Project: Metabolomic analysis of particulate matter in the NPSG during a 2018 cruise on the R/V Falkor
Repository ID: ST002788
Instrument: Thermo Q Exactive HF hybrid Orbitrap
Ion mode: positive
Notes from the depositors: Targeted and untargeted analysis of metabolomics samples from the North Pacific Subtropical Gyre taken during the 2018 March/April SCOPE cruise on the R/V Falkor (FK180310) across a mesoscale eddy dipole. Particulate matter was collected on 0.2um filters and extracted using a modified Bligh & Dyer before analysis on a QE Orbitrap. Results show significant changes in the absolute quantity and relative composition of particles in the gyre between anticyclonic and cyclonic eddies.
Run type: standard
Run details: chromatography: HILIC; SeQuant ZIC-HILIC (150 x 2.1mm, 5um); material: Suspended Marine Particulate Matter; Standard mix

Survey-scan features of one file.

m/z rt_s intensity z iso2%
137.082 38 3.4e4 - -
105.045 39 4.7e4 - -
196.097 39 4.1e4 - -
152.948 39 3.9e4 - -
357.967 39 3.7e4 - -
127.112 39 3.6e4 - -
138.055 39 3.5e4 - -
240.123 39 3.3e4 - -
149.133 39 3.3e4 - -
311.147 40 6.1e4 - -
183.138 40 4.6e4 - -
173.081 40 3.4e4 - -
183.161 41 4.6e4 - -
357.190 41 3.1e4 - -
244.264 41 3.0e4 - -
137.071 42 3.6e4 - -
106.066 43 4.9e4 - -
260.186 43 4.6e4 - -
198.149 43 4.4e4 - -
264.181 43 3.9e4 - -
268.154 43 3.7e4 - -
129.066 43 3.5e4 - -
126.103 44 3.6e4 - -
226.107 44 3.6e4 - -
207.138 45 3.8e4 - -
192.102 45 3.1e4 - -
172.181 46 4.7e4 - -
167.143 46 3.7e4 - -
183.113 47 3.8e4 - -
344.207 48 3.4e4 - -
281.137 48 3.2e4 - -
261.121 50 4.9e4 - -
80.980 50 4.1e4 - -
137.082 51 3.6e4 - -
114.067 51 3.1e4 - -
80.948 52 4.3e4 - -
173.117 52 3.5e4 - -
127.112 52 3.3e4 - -
228.232 53 3.5e4 - -
96.958 53 3.9e4 - -
